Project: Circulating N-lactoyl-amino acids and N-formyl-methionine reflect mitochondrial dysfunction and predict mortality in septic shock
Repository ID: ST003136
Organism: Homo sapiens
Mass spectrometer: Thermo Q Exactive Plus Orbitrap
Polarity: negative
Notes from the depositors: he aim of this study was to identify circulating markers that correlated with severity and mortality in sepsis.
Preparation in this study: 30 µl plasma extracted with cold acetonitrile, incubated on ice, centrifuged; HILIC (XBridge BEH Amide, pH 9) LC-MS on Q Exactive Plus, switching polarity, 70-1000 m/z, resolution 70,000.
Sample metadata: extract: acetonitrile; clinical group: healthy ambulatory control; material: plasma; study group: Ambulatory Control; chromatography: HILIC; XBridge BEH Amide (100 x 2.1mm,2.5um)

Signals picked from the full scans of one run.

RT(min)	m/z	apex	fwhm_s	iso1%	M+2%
6.71	131.082	1.8e5	8	-	-
6.71	189.088	1.5e5	8	-	-
6.73	291.159	4.4e5	5	-	-
6.73	290.754	2.4e5	10	-	-
6.73	116.072	1.6e5	77	-	-
6.73	229.083	1.1e5	10	-	-
6.75	130.087	1.2e5	7	-	-
6.75	405.028	1.0e5	6	-	-
6.77	403.099	2.1e5	6	-	-
6.77	348.105	1.4e5	3	-	-
6.77	143.021	1.0e5	20	-	-
6.77	936.198	8.3e4	7	-	-
6.77	174.937	6.0e4	7	-	-
6.79	391.009	3.8e5	8	19	-
6.79	91.030	2.4e5	27	-	-
6.79	397.079	2.4e5	7	-	-
6.79	636.085	1.7e5	11	-	-
6.79	224.971	1.3e5	5	-	-
6.79	314.055	8.5e4	18	-	-
6.79	185.076	5.4e4	91	-	-
6.79	628.141	3.9e4	15	-	-
6.81	347.003	5.9e5	32	-	-
6.81	73.030	5.5e5	23	-	-
6.81	111.009	4.3e5	5	-	-
6.81	307.078	3.2e5	6	-	-
6.81	205.035	2.1e5	25	-	-
6.81	606.160	1.4e5	8	30	-
6.81	219.015	7.4e4	8	-	-
6.81	283.264	7.2e4	245	-	-
6.81	98.956	6.5e4	12	-	-
6.81	116.983	6.3e4	21	-	-
6.81	87.032	4.7e4	5	-	-
6.81	130.041	4.2e4	24	-	-
6.83	149.009	1.6e5	41	-	-
6.83	957.175	8.9e4	8	44	-
6.83	261.073	6.6e4	25	-	-
6.83	607.132	5.7e4	9	-	-
6.83	411.032	5.5e4	21	-	-
6.83	118.999	3.1e4	19	-	-
6.85	305.063	3.9e5	5	10	-
6.85	627.138	2.0e5	15	-	-
6.85	272.071	1.9e5	11	-	-
6.85	255.233	1.8e5	240	-	-
6.85	703.035	7.5e4	17	-	-
6.85	637.089	6.1e4	8	-	-
6.85	919.227	5.2e4	11	-	-
6.85	275.089	4.5e4	7	-	-
6.87	449.153	7.9e5	6	19	-
6.87	665.085	1.6e5	18	40	-
6.87	280.043	6.5e4	7	-	-
6.87	106.059	4.8e4	33	-	-
6.87	143.035	4.0e4	134	-	-
6.87	401.069	3.6e4	6	-	-
6.87	191.038	3.5e4	9	-	-
6.89	687.068	9.4e4	23	-	-
6.89	207.014	5.6e4	21	-	-
6.89	482.102	5.5e4	6	-	-
6.89	674.035	3.9e4	11	-	-
6.89	84.029	3.4e4	212	-	-
6.89	519.039	3.1e4	17	-	-
6.89	158.912	3.0e4	169	-	-
6.89	161.009	2.8e4	39	-	-
6.89	235.046	2.6e4	11	-	-
6.89	244.982	2.5e4	11	-	-
6.91	73.030	6.0e5	10	-	-
6.91	88.988	3.8e5	12	-	-
6.91	294.994	1.7e5	23	-	-
6.91	209.030	1.3e5	33	-	-
6.91	358.033	3.9e4	24	-	-
6.91	250.987	3.5e4	16	-	-
6.91	350.995	3.2e4	8	-	-
6.91	97.030	2.5e4	76	-	-
6.93	173.009	4.7e5	28	8	-
6.93	100.986	1.9e5	14	-	-
6.93	191.013	1.6e5	18	-	-
6.93	335.158	7.7e4	5	-	-
6.93	341.177	7.1e4	4	-	-
6.93	191.031	6.3e4	25	-	-
6.93	293.998	5.6e4	19	-	-
6.93	658.068	5.3e4	23	-	-
6.93	348.007	5.3e4	17	-	-
6.93	138.037	3.0e4	37	-	-
6.95	99.007	8.3e5	125	-	-
6.95	335.047	5.6e5	39	12	-
6.95	190.036	3.7e5	30	-	-
6.95	196.976	2.7e5	7	-	-
6.95	433.015	2.5e5	29	15	-
6.95	91.030	2.5e5	8	-	-
6.95	191.011	1.9e5	23	-	-
6.95	85.030	1.6e5	18	-	-
6.95	351.022	1.4e5	62	-	-
6.95	179.056	1.2e5	143	-	-
6.95	439.033	1.1e5	58	-	-
6.95	503.162	1.1e5	7	-	-
6.95	563.183	9.1e4	7	17	-
6.95	221.067	8.9e4	97	-	-
6.95	649.121	7.2e4	23	-	-
6.95	293.135	6.4e4	10	-	-
6.95	141.011	6.1e4	20	-	-
6.95	190.934	5.9e4	12	-	-
